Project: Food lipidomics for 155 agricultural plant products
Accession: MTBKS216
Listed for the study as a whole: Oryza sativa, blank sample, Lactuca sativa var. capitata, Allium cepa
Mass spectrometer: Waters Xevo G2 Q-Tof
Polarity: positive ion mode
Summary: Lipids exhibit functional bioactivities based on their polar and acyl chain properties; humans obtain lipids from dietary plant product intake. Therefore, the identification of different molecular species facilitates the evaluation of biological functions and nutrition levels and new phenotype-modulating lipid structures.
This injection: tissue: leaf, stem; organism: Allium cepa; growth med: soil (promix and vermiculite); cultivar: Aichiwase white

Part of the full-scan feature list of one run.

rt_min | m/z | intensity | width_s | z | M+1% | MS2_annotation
5.99 | 1159.541 | 2.0e3 | 14 | 1 | 90 |
6.02 | 828.646 | 7.3e4 | 7 | 1 | 52 | PE 42:2, C47H90NO8P [M+H]+
6.02 | 747.606 | 6.5e3 | 9 | 1 | 54 |
6.05 | 561.487 | 5.0e3 | 9 | - | - |
6.05 | 871.308 | 1.9e3 | 11 | - | - |
6.07 | 871.571 | 1.2e6 | 9 | 1 | 59 |
6.07 | 1054.791 | 3.1e3 | 5 | - | - |
6.07 | 872.721 | 2.5e3 | 16 | - | - |
6.07 | 870.575 | 2.1e3 | 11 | - | - |
6.10 | 668.653 | 3.5e4 | 7 | 1 | 49 |
6.10 | 648.607 | 1.3e4 | 7 | 1 | 56 |
6.10 | 698.667 | 3.5e3 | 7 | - | - |
6.10 | 844.699 | 2.1e3 | 11 | - | - |
6.14 | 569.434 | 7.2e3 | 11 | 1 | 27 |
6.14 | 401.286 | 5.0e3 | 10 | - | - |
6.14 | 568.426 | 3.1e3 | 10 | - | - |
6.18 | 832.703 | 1.1e5 | 8 | 1 | 55 | Sitoindoside I, C51H90O7 [M+NH4]+
6.18 | 710.665 | 1.4e4 | 8 | - | - |
6.18 | 397.382 | 1.3e4 | 8 | 1 | 27 |
6.18 | 782.645 | 4.3e3 | 18 | - | - |
6.18 | 680.655 | 3.6e3 | 8 | - | - |
6.21 | 771.677 | 3.5e3 | 5 | - | - |
6.21 | 752.642 | 2.1e3 | 6 | - | - |
6.23 | 768.665 | 1.1e5 | 6 | 1 | 60 | C53H86NO2+
6.23 | 766.650 | 2.8e4 | 12 | 1 | 56 |
6.23 | 857.537 | 1.2e4 | 8 | 1 | 57 |
6.23 | 900.753 | 4.5e3 | 10 | 1 | 66 |
6.23 | 409.442 | 4.2e3 | 7 | - | - |
6.23 | 151.074 | 2.0e3 | 6 | - | - |
6.26 | 858.721 | 7.3e3 | 10 | 1 | 53 |
6.26 | 870.699 | 7.1e3 | 18 | - | - |
6.28 | 842.665 | 8.9e3 | 7 | 1 | 52 |
6.29 | 1030.795 | 4.7e3 | 8 | 1 | 56 |
6.29 | 429.375 | 2.2e3 | 6 | - | - |
6.29 | 637.556 | 1.7e3 | 7 | - | - |
6.31 | 551.553 | 2.8e3 | 6 | 1 | 45 |
6.31 | 568.576 | 2.5e3 | 4 | 1 | 30 |
6.31 | 702.638 | 2.2e3 | 5 | - | - |
6.32 | 587.505 | 1.1e4 | 6 | 1 | 44 |
6.34 | 712.683 | 1.1e4 | 4 | - | - |
6.34 | 682.671 | 5.3e3 | 5 | 1 | 41 |
6.34 | 884.735 | 2.0e3 | 7 | - | - |
6.37 | 648.609 | 9.4e3 | 7 | 1 | 55 |
6.37 | 782.576 | 1.7e3 | 7 | - | - |
6.38 | 737.476 | 1.8e3 | 4 | 1 | 57 |
6.40 | 694.670 | 8.4e3 | 5 | 1 | 50 |
6.41 | 553.439 | 1.7e4 | 18 | 1 | 41 |
6.41 | 557.490 | 8.3e3 | 7 | 1 | 40 |
6.43 | 632.562 | 8.4e3 | 6 | 1 | 37 |
6.43 | 552.432 | 6.6e3 | 14 | - | - |
6.48 | 590.551 | 2.9e4 | 5 | 1 | 44 |
6.48 | 620.561 | 2.7e4 | 5 | 1 | 43 | C39H74NO4+
6.48 | 780.626 | 2.2e3 | 8 | - | - |
6.48 | 121.064 | 1.8e3 | 7 | - | - |
6.48 | 151.075 | 1.8e3 | 5 | - | - |
6.50 | 856.682 | 1.2e4 | 7 | 1 | 54 | C49H94NO8P [M+H]+
6.50 | 587.504 | 9.9e3 | 6 | 1 | 49 |
6.53 | 814.672 | 2.3e4 | 6 | 1 | 55 |
6.53 | 694.633 | 6.8e3 | 5 | 1 | 39 |
6.53 | 903.546 | 3.1e3 | 6 | 1 | 67 |
6.55 | 589.521 | 4.4e3 | 8 | - | - |
6.58 | 696.686 | 1.1e4 | 5 | 1 | 40 |
6.58 | 470.526 | 1.8e3 | 4 | - | - |
6.61 | 860.714 | 2.8e3 | 3 | - | - |
6.63 | 860.735 | 5.4e3 | 5 | 1 | 43 |
6.63 | 861.719 | 2.3e3 | 4 | - | - |
6.63 | 391.284 | 1.8e3 | 12 | 1 | 24 |
6.64 | 1463.987 | 1.9e3 | 6 | - | - |
6.65 | 409.383 | 4.3e3 | 5 | 1 | 27 |
6.70 | 851.612 | 2.0e3 | 2 | 1 | 48 |
6.72 | 850.615 | 4.1e3 | 4 | 1 | 54 |
6.76 | 892.534 | 1.8e3 | 6 | - | - |
6.77 | 468.512 | 5.2e4 | 6 | 1 | 37 |
6.77 | 451.486 | 3.6e4 | 7 | 1 | 36 |
6.77 | 918.996 | 5.8e3 | 6 | 1 | 55 |
6.77 | 893.542 | 2.2e3 | 10 | 1 | 64 |
6.80 | 716.670 | 1.5e4 | 7 | 1 | 46 |
6.87 | 615.541 | 1.8e3 | 6 | - | - |
6.88 | 864.633 | 4.0e4 | 5 | 1 | 63 |
6.89 | 1464.993 | 4.7e3 | 17 | 1 | 84 |
6.90 | 922.688 | 2.8e3 | 6 | 1 | 69 |
6.90 | 758.567 | 2.3e3 | 29 | 1 | 33 |
6.92 | 585.525 | 1.7e3 | 5 | - | - |
6.93 | 872.581 | 4.4e3 | 14 | - | - |
6.98 | 884.714 | 2.6e3 | 6 | - | - |
6.98 | 618.581 | 6.6e3 | 5 | - | - |
6.98 | 648.593 | 5.3e3 | 4 | 1 | 28 |
7.00 | 615.535 | 1.7e3 | 6 | 1 | 43 |
7.01 | 654.653 | 1.9e4 | 5 | 1 | 51 |
7.01 | 722.662 | 8.8e3 | 5 | 1 | 51 |
7.01 | 636.642 | 3.8e3 | 5 | 1 | 52 |
7.03 | 766.649 | 2.5e4 | 5 | 1 | 58 |
7.03 | 857.520 | 6.7e3 | 5 | 1 | 50 |
7.03 | 855.519 | 5.9e3 | 6 | 1 | 61 |
7.04 | 749.618 | 5.4e3 | 6 | - | - |
7.04 | 748.616 | 4.9e3 | 6 | - | - |
7.07 | 1467.007 | 8.5e3 | 12 | 1 | 75 |
7.09 | 812.654 | 4.0e4 | 6 | 1 | 63 |
7.09 | 795.630 | 7.4e3 | 5 | 1 | 57 |
7.09 | 853.681 | 6.6e3 | 7 | 1 | 66 |
7.09 | 197.080 | 4.4e3 | 6 | - | - |
7.09 | 901.524 | 2.4e3 | 4 | 1 | 45 |
7.09 | 903.535 | 2.1e3 | 6 | 1 | 55 |
7.09 | 1449.959 | 1.8e3 | 9 | - | - |
7.12 | 768.663 | 1.4e4 | 5 | 1 | 51 |
7.12 | 751.635 | 3.3e3 | 4 | 1 | 34 |
7.12 | 1449.990 | 1.9e3 | 16 | 1 | 87 |
7.14 | 859.534 | 4.2e3 | 6 | 1 | 38 |
7.16 | 890.721 | 6.5e4 | 5 | 1 | 68 |
7.16 | 931.750 | 6.5e3 | 6 | 1 | 52 |
7.16 | 932.750 | 3.6e3 | 5 | - | - |
7.16 | 750.627 | 3.3e3 | 11 | - | - |
7.19 | 967.829 | 2.3e3 | 10 | - | - |
7.22 | 594.479 | 2.0e3 | 11 | 1 | 53 |
7.22 | 882.731 | 1.5e4 | 4 | 1 | 62 |
7.23 | 535.429 | 4.7e3 | 8 | - | - |
7.23 | 973.604 | 2.1e3 | 5 | - | - |
7.26 | 840.716 | 2.2e3 | 4 | - | - |
7.26 | 967.815 | 2.2e3 | 2 | 1 | 40 |
7.26 | 586.556 | 3.4e3 | 4 | - | - |
7.26 | 840.705 | 2.3e3 | 5 | 1 | 58 |
7.26 | 914.776 | 1.8e3 | 5 | 1 | 44 |
7.32 | 866.721 | 4.3e3 | 6 | 1 | 56 |
7.32 | 872.578 | 2.5e3 | 6 | - | - |
7.33 | 680.690 | 2.3e3 | 4 | - | - |
7.34 | 616.561 | 1.6e3 | 2 | - | - |
7.36 | 794.721 | 5.5e3 | 4 | 1 | 50 |
7.37 | 835.737 | 1.9e3 | 3 | 1 | 56 |
7.42 | 892.738 | 1.4e5 | 5 | 1 | 63 | TG 54:8, C57H94O6 [M+NH4]+
7.42 | 933.764 | 1.2e4 | 5 | 1 | 80 |
7.42 | 966.823 | 4.3e3 | 9 | 1 | 51 |
7.42 | 967.827 | 2.6e3 | 7 | 1 | 38 |
7.44 | 966.840 | 2.7e3 | 8 | 1 | 83 |
7.45 | 784.733 | 4.0e3 | 6 | 1 | 55 |
7.46 | 854.722 | 3.5e3 | 5 | 1 | 53 |
7.50 | 880.744 | 1.9e3 | 5 | 1 | 49 |
7.51 | 996.850 | 1.7e3 | 3 | - | - |
7.53 | 842.722 | 4.3e3 | 6 | 1 | 50 |
7.53 | 621.617 | 4.2e3 | 12 | 1 | 54 |
7.53 | 638.648 | 3.7e3 | 4 | 1 | 53 |
7.53 | 1008.842 | 2.1e3 | 15 | - | - |
7.53 | 880.731 | 2.0e3 | 7 | - | - |
7.54 | 916.799 | 3.4e3 | 6 | 1 | 88 |
7.56 | 1181.786 | 2.5e3 | 7 | 1 | 60 |
7.56 | 177.164 | 2.0e3 | 7 | - | - |
7.56 | 147.932 | 1.8e3 | 8 | - | - |
7.58 | 537.443 | 8.1e4 | 9 | 1 | 38 |
7.58 | 536.436 | 7.3e4 | 17 | - | - |
7.58 | 535.430 | 1.9e4 | 7 | - | - |
7.58 | 581.434 | 1.6e4 | 8 | 1 | 43 |
7.58 | 553.440 | 9.1e3 | 7 | 1 | 39 |
7.58 | 609.522 | 4.9e3 | 6 | 1 | 49 |
7.58 | 630.583 | 4.3e3 | 5 | 1 | 39 |
7.58 | 190.958 | 1.7e3 | 12 | - | - |
7.60 | 994.857 | 8.8e3 | 10 | 1 | 68 |
7.60 | 595.488 | 2.2e3 | 10 | - | - |
7.62 | 654.619 | 2.4e3 | 10 | 1 | 39 |
7.64 | 868.736 | 1.3e5 | 7 | 1 | 62 | TG 52:6, C55H94O6 [M+NH4]+
7.64 | 909.764 | 1.1e4 | 7 | 1 | 68 |
7.69 | 894.749 | 1.4e5 | 6 | 1 | 66 |
7.69 | 936.780 | 9.3e3 | 6 | 1 | 29 |
7.71 | 899.700 | 2.1e3 | 8 | - | - |
7.73 | 856.735 | 4.7e3 | 9 | - | - |
7.75 | 818.718 | 2.4e3 | 6 | 1 | 60 |
7.75 | 923.764 | 1.8e3 | 6 | - | - |
7.77 | 880.713 | 3.6e4 | 7 | 1 | 60 |
7.77 | 994.855 | 9.7e3 | 7 | 1 | 70 |
7.77 | 922.748 | 4.7e3 | 4 | - | - |
7.77 | 863.690 | 4.1e3 | 7 | - | - |
7.77 | 883.743 | 2.5e3 | 11 | - | - |
7.77 | 971.590 | 2.3e3 | 7 | - | - |
7.77 | 823.755 | 2.2e3 | 5 | - | - |
7.77 | 383.331 | 1.9e3 | 4 | - | - |
7.79 | 749.621 | 6.6e3 | 11 | - | - |
7.79 | 844.733 | 6.6e3 | 8 | 1 | 60 |
7.79 | 197.083 | 2.3e3 | 7 | - | - |
7.82 | 766.645 | 4.2e5 | 7 | 1 | 58 |
7.82 | 857.517 | 1.9e4 | 10 | 1 | 42 |
7.82 | 855.516 | 1.6e4 | 9 | 1 | 53 |
7.82 | 749.616 | 1.2e4 | 10 | - | - |
7.82 | 706.643 | 3.7e3 | 8 | - | - |
7.82 | 772.605 | 2.5e3 | 8 | - | - |
7.88 | 872.573 | 1.9e3 | 34 | - | - |
7.88 | 611.557 | 1.8e3 | 16 | 1 | 31 |
7.91 | 870.751 | 1.5e5 | 7 | 1 | 62 |
7.91 | 911.779 | 1.2e4 | 7 | 1 | 70 |
7.91 | 875.705 | 3.4e3 | 8 | - | - |
7.91 | 874.788 | 2.3e3 | 12 | - | - |
7.91 | 891.680 | 1.8e3 | 6 | 1 | 31 |
7.91 | 986.834 | 1.6e3 | 6 | - | - |
7.94 | 944.821 | 2.6e3 | 8 | - | - |
7.95 | 896.766 | 1.3e5 | 8 | 1 | 64 | TG 54:6, C57H98O6 [M+NH4]+
7.95 | 937.793 | 8.8e3 | 6 | 1 | 79 |
7.95 | 901.734 | 3.0e3 | 8 | 1 | 61 |
7.95 | 1022.885 | 1.7e3 | 13 | 1 | 63 |
7.97 | 901.718 | 2.8e3 | 5 | - | - |
7.97 | 832.738 | 2.0e3 | 5 | - | - |
8.00 | 858.746 | 3.2e3 | 3 | 1 | 61 |
8.00 | 649.646 | 2.7e3 | 12 | 1 | 44 |
8.00 | 794.719 | 1.7e3 | 13 | 1 | 44 |
